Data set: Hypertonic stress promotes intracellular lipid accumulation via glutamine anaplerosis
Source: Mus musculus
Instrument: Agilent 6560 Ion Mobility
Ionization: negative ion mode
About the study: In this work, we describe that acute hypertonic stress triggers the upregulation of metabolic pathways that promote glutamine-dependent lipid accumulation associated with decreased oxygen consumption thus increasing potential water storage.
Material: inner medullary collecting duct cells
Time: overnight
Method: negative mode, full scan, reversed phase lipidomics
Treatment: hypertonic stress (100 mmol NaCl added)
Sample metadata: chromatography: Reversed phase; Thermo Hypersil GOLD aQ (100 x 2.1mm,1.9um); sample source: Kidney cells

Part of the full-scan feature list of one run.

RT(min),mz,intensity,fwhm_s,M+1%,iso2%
4.13,612.3300,6.6e4,12,37,-
4.18,325.1842,1.6e5,16,20,8
4.20,293.1789,3.5e4,11,16,-
4.23,538.3148,3.2e5,18,30,6
4.23,478.2936,5.4e4,17,29,-
4.25,524.2782,5.4e5,14,31,-
4.28,588.3302,1.6e5,18,35,-
4.28,450.2623,1.5e5,21,24,-
4.37,311.1686,3.3e4,14,-,-
4.42,500.2784,1.2e6,14,26,5
4.42,498.3194,3.0e4,11,33,-
4.45,564.3302,7.0e4,15,34,9
4.45,614.3456,5.0e4,21,37,10
4.55,476.2779,5.1e4,23,32,-
4.57,526.2950,2.5e5,19,32,-
4.57,621.3039,8.3e4,11,32,-
4.58,524.3347,3.0e4,16,39,-
4.65,339.1999,1.1e5,14,21,7
4.70,483.2727,3.7e4,10,25,-
4.73,597.3041,7.1e4,13,31,8
4.80,590.3458,7.0e4,13,36,-
4.85,522.2833,6.3e4,15,30,-
4.86,509.2882,1.2e5,12,26,6
4.91,534.3645,1.5e5,11,31,7
5.00,540.3309,1.7e6,10,27,5
5.00,480.3090,2.2e5,11,27,5
5.00,1035.6614,3.9e4,8,55,20
5.06,473.2823,1.6e5,10,31,7
5.10,489.2768,5.4e4,11,34,11
5.10,616.3615,3.4e4,12,40,-
5.13,452.2783,2.3e5,11,27,5
5.15,502.2936,1.9e5,22,28,-
5.16,573.3903,2.9e6,10,27,6
5.16,513.3689,2.6e5,10,28,6
5.16,572.3837,1.8e5,10,-,-
5.16,1101.7804,8.0e4,8,57,21
5.18,1094.7365,8.7e4,8,57,20
5.20,566.3466,1.5e6,11,30,6
5.20,506.3265,1.9e5,12,30,-
5.20,1087.6926,2.7e4,8,65,24
5.25,528.3092,2.2e5,12,31,7
5.26,1006.6846,3.0e4,17,-,-
5.31,485.3380,7.1e5,10,26,5
5.31,484.3312,4.5e4,10,-,-
5.34,478.2943,1.1e6,11,25,-
5.38,578.3541,5.5e4,9,30,-
5.39,301.2171,5.9e4,9,24,-
5.44,524.3355,2.0e5,10,29,-
5.44,592.3614,5.3e4,19,37,14
5.44,417.2855,3.2e4,11,32,-
5.44,464.3142,3.2e4,10,29,-
5.54,526.3516,2.0e6,10,26,5
5.54,466.3301,2.3e5,10,28,5
5.56,1007.7029,5.2e4,8,54,18
5.61,409.2723,4.4e4,10,27,-
5.63,443.3011,5.5e4,11,27,-
5.64,436.2833,4.4e5,11,24,-
5.64,550.3510,4.6e4,11,31,-
5.66,599.3199,3.5e5,10,31,7
5.71,438.2990,5.2e5,11,24,4
5.74,552.3672,7.1e5,11,30,6
5.74,492.3453,6.9e4,11,31,8
5.79,504.3092,9.7e4,22,28,-
5.83,462.2988,1.5e5,11,26,-
5.83,489.2770,7.9e4,11,33,10
5.84,277.2172,6.2e4,8,22,-
5.86,524.2994,6.0e4,18,-,-
5.86,511.3036,2.8e4,11,31,-
5.89,464.3145,3.1e5,11,27,-
5.91,327.2330,4.8e5,8,25,4
5.93,283.2430,1.0e5,8,22,5
5.96,568.3616,8.6e4,10,-,-
6.11,253.2172,1.1e5,17,18,-
6.11,523.3487,4.7e4,9,34,-
6.12,530.3249,1.3e5,11,33,7
6.21,259.2429,2.8e4,9,-,-
6.22,303.2331,1.1e6,8,23,3
6.24,508.3404,1.2e5,10,29,7
6.24,826.5957,3.7e4,7,50,16
6.26,568.3623,1.2e6,10,29,6
6.26,459.3223,3.0e4,10,36,-
6.39,329.2484,1.9e5,8,26,3
6.41,594.3771,1.5e5,11,32,8
6.41,961.6248,2.8e4,8,55,21
6.42,480.3099,1.3e6,9,24,5
6.49,279.2327,1.1e5,16,21,-
6.59,506.3257,1.0e5,25,29,-
6.61,463.2885,3.6e4,9,32,-
6.79,329.2483,6.1e4,8,24,-
6.79,552.3663,3.2e4,11,30,-
6.82,279.2327,1.3e5,8,23,-
6.92,554.3827,4.6e5,9,32,6
6.92,305.2485,1.2e5,11,21,-
6.92,494.3613,4.0e4,11,31,-
6.95,532.3405,7.4e4,12,32,7
7.00,464.3144,1.2e5,10,26,-
7.10,466.3301,2.4e5,10,29,5
7.20,305.2487,4.6e5,8,24,3
7.24,639.5741,4.2e4,8,43,-
7.29,331.2640,1.1e5,9,24,-
7.32,255.2329,2.1e5,9,18,-
7.52,473.2820,7.4e4,24,32,12
7.52,325.1843,5.3e4,9,23,-
7.52,311.1686,5.0e4,9,19,17
7.52,655.4208,3.8e4,7,40,-
7.53,281.2488,7.7e5,10,21,3
7.53,185.0276,3.5e4,9,-,-
7.67,596.3925,3.6e4,10,42,-
7.70,465.3044,4.2e5,9,30,9
7.82,307.2641,1.2e5,9,21,-
7.87,465.4307,3.2e4,17,37,-
7.92,622.4083,3.8e4,15,36,-
8.07,269.2484,2.5e5,9,21,2
8.08,534.3562,1.3e5,10,30,6
8.33,333.2796,4.3e4,8,24,-
8.38,492.3453,5.0e4,10,31,-
8.80,473.2816,4.4e4,15,29,15
8.81,283.2642,3.3e5,9,21,3
8.96,309.2795,1.1e5,9,24,-
9.24,650.4397,2.6e4,13,45,-
9.28,335.2953,2.9e4,9,23,-
9.54,248.9725,1.7e5,343,-,-
9.56,297.2801,6.2e5,9,20,3
9.56,473.2819,5.8e4,11,31,14
9.56,325.1843,3.0e4,8,-,-
9.56,165.0190,2.9e4,8,-,-
9.58,655.4212,6.7e4,7,46,-
9.81,836.5644,3.0e4,9,45,-
9.82,791.4861,2.6e4,15,57,20
9.92,507.4777,4.3e4,11,37,-
10.16,717.4713,3.3e4,21,45,-
10.27,311.2952,2.7e4,8,28,-
10.36,337.3109,3.5e4,12,26,-
10.45,776.4983,1.1e5,8,45,18
10.49,905.5175,3.0e4,9,52,-
10.59,691.4546,4.0e4,7,40,-
10.59,652.4551,3.6e4,10,40,-
10.70,717.4708,3.5e5,8,43,-
10.70,767.4860,6.0e4,8,46,-
10.72,855.5019,3.3e4,21,-,-
10.74,793.5019,4.6e4,25,51,-
10.84,819.5175,2.3e5,15,52,-
10.87,526.4476,1.9e5,8,36,7
10.87,480.4422,3.0e4,8,35,-
10.89,822.5283,1.0e5,10,48,18
10.92,743.4863,2.3e5,9,45,-
11.12,537.4882,4.4e4,13,38,-
11.12,595.5268,3.1e4,13,47,-
11.13,848.5446,1.2e5,18,55,-
11.13,760.4952,9.5e4,9,52,-
11.13,635.5613,6.2e4,11,42,-
11.13,607.5628,3.9e4,11,42,-
11.13,1238.7706,3.1e4,7,89,-
11.15,719.4868,3.9e5,7,40,10
11.15,1175.7750,1.8e5,6,81,33
11.15,473.2818,7.2e4,16,31,-
11.15,819.5160,7.1e4,9,53,-
11.15,738.5074,5.0e4,7,58,-
11.17,745.5025,4.3e6,8,42,11
11.17,769.5023,4.7e5,7,47,-
11.17,821.5332,4.2e5,8,53,16
11.17,722.4972,2.4e5,8,43,12
11.17,881.5175,1.7e5,7,50,22
11.17,845.5330,1.3e5,9,52,-
11.17,113.0606,6.6e4,10,-,-
11.17,739.4650,5.2e4,5,-,-
11.17,325.1843,4.6e4,10,-,-
11.17,311.1686,4.3e4,10,-,-
11.17,185.0281,3.5e4,11,-,-
11.17,718.4782,3.2e4,8,-,-
11.17,757.5001,3.1e4,9,-,-
11.18,795.5180,5.2e5,9,49,-
11.18,797.5311,2.3e5,8,-,-
11.18,531.3501,1.9e5,7,33,8
11.18,783.5222,6.0e4,8,50,-
11.18,710.4761,5.3e4,6,49,-
11.18,530.3530,4.6e4,7,-,-
11.18,782.5326,4.5e4,8,-,-
11.18,776.5439,4.2e4,6,52,-
11.18,421.1888,3.2e4,9,-,-
11.20,771.5180,8.2e5,8,48,14
11.20,505.3508,1.4e5,10,36,9
11.20,173.0453,6.1e4,11,-,-
11.20,874.5605,4.1e4,8,61,-
11.20,764.5223,3.9e4,8,58,-
11.20,765.4836,3.4e4,6,-,-
11.20,504.3542,3.4e4,10,-,-
11.20,693.5978,2.7e4,12,54,-
11.20,785.5376,2.6e4,8,70,-
11.22,798.5304,3.2e5,9,43,12
11.22,112.9853,1.9e5,18,-,-
11.22,831.5021,1.8e5,7,47,18
11.22,731.4862,1.1e5,6,44,17
11.22,551.5027,3.6e4,12,41,-
11.22,479.3517,3.4e4,10,-,-
11.23,719.5328,2.1e5,9,41,12
11.23,907.5331,1.6e5,8,56,20
11.27,165.0191,4.3e4,6,-,-
11.32,1354.7820,6.6e4,9,72,31
11.35,745.5494,8.0e5,9,44,11
11.43,736.4916,2.1e5,8,45,13
11.45,748.5134,1.1e6,10,42,11
11.45,778.5138,2.3e5,7,44,16
11.45,688.4882,2.6e4,11,32,-
11.48,857.5180,6.0e5,9,52,16
11.48,807.5016,1.2e5,16,42,13
11.48,742.5464,5.5e4,8,60,17
11.50,821.5326,6.4e4,18,-,-
11.50,718.4805,5.3e4,8,-,-
11.52,824.5439,2.8e5,21,49,-
11.53,774.5290,1.5e6,20,44,12
11.53,842.5183,2.7e4,22,-,-
11.55,549.5246,1.1e5,29,40,-
11.58,883.5339,1.0e6,10,51,16
11.58,744.4966,4.2e4,10,-,-
11.60,833.5178,2.8e5,22,48,14
11.60,808.5430,4.4e4,9,54,21
11.62,339.3264,2.6e4,7,-,-
11.63,797.5330,1.6e5,21,-,-
11.63,686.4759,1.3e5,10,43,-
11.63,365.3422,4.5e4,7,29,-
11.65,719.4874,1.6e5,9,56,-
11.67,760.4960,9.4e4,8,48,-
11.67,808.5116,3.5e4,20,-,-
11.70,754.5016,4.2e4,8,44,17
11.72,795.5172,3.4e4,11,50,-
11.72,1475.0317,2.7e4,8,97,50
11.73,745.5027,2.4e6,9,42,-
11.73,762.5088,1.1e5,10,46,-
11.73,786.5133,3.4e4,10,61,-
11.75,813.4900,3.7e4,10,52,-
11.77,736.5100,6.6e4,8,44,-
11.77,782.5054,3.0e4,18,52,-
11.77,847.5481,2.9e4,18,-,-
11.77,845.5184,2.7e4,8,53,-
11.80,812.5438,3.3e4,10,52,23
11.87,733.5496,3.2e5,9,44,11
11.87,823.5483,5.1e4,19,-,-
11.88,694.4812,1.3e5,7,44,-
11.90,771.5184,9.5e5,9,46,-
11.90,732.4841,9.2e4,25,47,13
11.90,579.5351,5.8e4,25,39,13
11.96,828.5627,1.2e6,8,44,12
11.96,850.5604,9.6e5,9,51,15
11.96,708.5177,5.8e4,10,46,-
11.96,871.5345,4.9e4,14,55,-
11.98,784.5477,6.9e4,10,58,22
12.00,1109.6939,6.7e4,8,66,22
12.00,1063.6881,3.2e4,8,61,-
12.01,747.5177,4.2e5,23,-,-
12.01,758.5001,8.2e4,31,-,-
12.03,762.5138,5.2e5,9,49,-
12.03,876.5756,4.2e5,10,54,17
12.03,833.5180,2.4e5,9,52,-
12.03,736.4925,1.7e5,7,47,-
12.03,696.4965,2.7e4,8,52,-
12.05,843.5385,1.7e5,8,50,15
12.05,554.4789,1.1e5,8,37,-
12.08,847.5346,3.0e4,13,53,-
12.10,773.5340,1.6e6,18,-,-
12.10,800.5455,5.5e5,35,47,-
12.10,869.5545,4.5e5,10,53,18
12.10,788.5316,3.6e5,11,48,15
12.11,580.4950,2.5e5,7,38,9
12.11,808.5415,1.0e5,13,48,-
12.13,740.5467,5.7e6,8,40,10
12.13,909.5492,1.2e5,9,55,-
12.13,1515.0843,6.4e4,7,92,46
12.15,720.4976,7.5e5,8,47,-
12.15,739.5392,3.1e5,8,-,-
12.15,1482.0971,1.2e5,6,87,42
12.15,767.5001,4.5e4,7,46,-
12.15,1462.0489,3.6e4,6,95,54
12.16,712.4918,7.9e4,10,48,-
12.16,750.5142,5.0e4,7,56,-
12.20,746.5126,2.9e5,9,-,-
12.20,661.5198,6.4e4,7,47,-
12.21,734.5338,1.6e5,18,44,12
12.21,759.5166,1.2e5,10,-,-
12.21,793.5169,4.6e4,9,-,-
12.21,473.4000,4.2e4,7,37,-
12.21,822.5633,2.6e4,14,-,-
12.23,814.5591,3.6e4,17,-,-
12.25,859.5345,1.7e6,8,50,15
12.25,810.5649,2.5e5,8,55,16
12.25,760.5467,1.6e5,11,44,-
12.25,927.5215,3.4e4,7,51,-
12.26,836.5794,1.3e5,10,53,-
12.26,819.5363,4.4e4,14,48,-
12.26,1641.0943,2.5e4,6,87,-
12.28,722.5086,1.0e5,17,44,11
12.30,826.5606,2.5e6,7,49,14
12.30,1532.0912,5.8e4,5,81,-
12.30,894.5472,3.9e4,7,-,-
12.30,818.5195,3.4e4,7,-,-
12.30,1608.1190,2.8e4,6,93,64
12.31,750.5297,2.3e6,8,42,12
12.31,852.5762,9.3e5,10,51,15
12.31,1591.0804,2.7e4,6,96,-
12.31,1456.0613,2.6e4,4,86,46
12.33,878.5904,1.0e5,10,57,22
12.33,1482.0786,9.8e4,5,86,42
12.33,1558.1047,9.3e4,6,94,-
12.35,844.5327,7.3e4,9,-,-
12.35,1584.1194,5.5e4,7,91,-
12.35,663.5352,4.5e4,7,50,16
12.36,776.5451,7.1e6,9,42,11
12.36,738.5082,8.5e5,7,44,-
12.36,799.5495,5.2e5,18,-,-
12.36,1508.0903,1.9e5,6,91,46
12.36,1453.0996,4.8e4,4,97,49
12.36,1470.0547,4.7e4,7,92,-
12.36,708.4970,3.8e4,7,43,-
12.36,1529.1242,3.5e4,6,93,-
12.38,1479.1101,3.2e5,7,89,42
12.38,815.5535,6.9e4,11,48,14
12.38,1441.0730,4.6e4,7,83,43
12.38,1555.1391,3.1e4,7,94,54
12.40,747.5660,6.8e6,10,44,10
12.40,1450.1288,2.0e5,7,89,42
12.40,687.5443,1.1e5,10,-,-
12.40,825.5664,6.8e4,16,-,-
12.40,809.5178,5.8e4,8,60,-
12.40,1496.0610,4.0e4,18,89,-
12.41,911.5649,2.1e5,9,52,19
12.41,834.5639,1.6e5,10,-,-
12.43,1505.1221,1.5e5,7,90,45
12.43,1588.1147,1.4e5,6,100,52
12.43,1617.0937,8.8e4,11,102,-
12.43,1467.0886,4.1e4,8,92,49
12.43,690.5009,3.4e4,25,-,-
12.45,885.5503,8.3e6,7,49,14
12.45,764.5240,8.1e5,10,46,13
12.45,1643.1087,8.2e4,8,103,54
12.45,1485.1988,6.2e4,6,92,40
12.45,1623.1844,3.8e4,7,93,52
12.45,953.5360,2.9e4,9,63,24
12.45,1538.1074,2.7e4,15,84,-
12.46,782.6382,1.3e6,8,44,12
12.46,835.5355,1.1e6,9,46,13
12.46,781.6312,5.5e4,9,-,-
12.46,1540.1929,4.0e4,9,89,44
12.48,1449.0782,7.5e4,7,-,-
12.48,860.5759,5.7e4,10,-,-
12.48,1514.1802,4.2e4,12,84,44
12.48,1633.0665,4.1e4,7,103,63
12.50,744.5627,2.5e5,8,46,-
12.50,787.5523,4.6e4,19,-,-
12.50,1494.0329,3.8e4,6,105,-
12.50,1484.1494,3.4e4,6,-,-
12.50,698.5567,3.0e4,8,44,-
12.51,746.5132,3.3e6,8,-,-
12.51,1478.0579,1.3e5,7,-,-
12.51,814.5014,2.9e4,8,-,-
12.53,1504.0726,1.1e5,8,115,-
12.53,716.5177,1.1e5,18,30,10
12.53,1619.1043,5.2e4,18,-,-
12.53,1446.0532,3.7e4,14,100,49
12.53,824.5794,3.1e4,11,-,-
12.55,861.5501,1.6e6,13,49,14
12.56,747.5190,2.9e6,10,-,-
12.56,772.5288,9.1e5,9,-,-
12.56,1534.1044,1.9e5,11,94,45
12.56,1593.0946,5.7e4,11,94,-
12.56,1530.0881,3.9e4,9,126,-
12.58,568.4945,2.1e5,7,36,8
12.58,1620.1183,4.4e4,17,-,-
12.59,802.5605,5.0e6,19,46,11
12.59,688.4922,3.3e5,18,43,-
12.59,1560.1187,1.1e5,11,96,50
12.59,1506.0897,1.0e5,11,63,-
12.61,870.5475,5.9e4,20,-,-
12.61,1595.1375,4.9e4,7,51,-
12.61,784.5442,4.9e4,12,48,-
12.61,814.5625,3.8e4,13,-,-
12.61,1568.1184,3.2e4,15,93,-
12.61,794.5348,3.1e4,11,47,-
12.63,836.5811,1.0e6,15,50,-
12.63,677.5511,4.1e4,8,52,-
12.64,1586.1315,3.6e4,14,92,-
12.64,1621.1347,2.8e4,16,52,25
12.66,714.5080,6.4e5,18,44,-
12.66,862.5889,5.7e5,10,50,16
12.66,1532.1009,5.5e4,12,69,-
12.66,840.5778,3.6e4,16,51,25
12.68,773.5346,9.9e5,14,-,-
12.68,696.4972,3.3e5,8,42,-
12.69,774.5418,8.1e5,10,-,-
12.71,873.5501,2.8e5,8,50,16
12.74,828.5762,1.2e6,16,47,14
12.74,760.5266,8.7e5,30,47,12
12.74,897.5797,2.7e4,9,48,67
12.76,845.5518,7.2e4,20,51,-
12.78,810.5639,1.0e6,6,50,-
12.78,911.5651,4.9e4,8,53,-
12.81,764.5408,1.0e5,8,-,-
12.81,1514.1134,4.6e4,11,82,-
12.81,1563.1616,3.6e4,7,90,-
12.83,1481.0775,4.2e4,11,-,-
12.83,751.5815,3.5e4,4,-,-
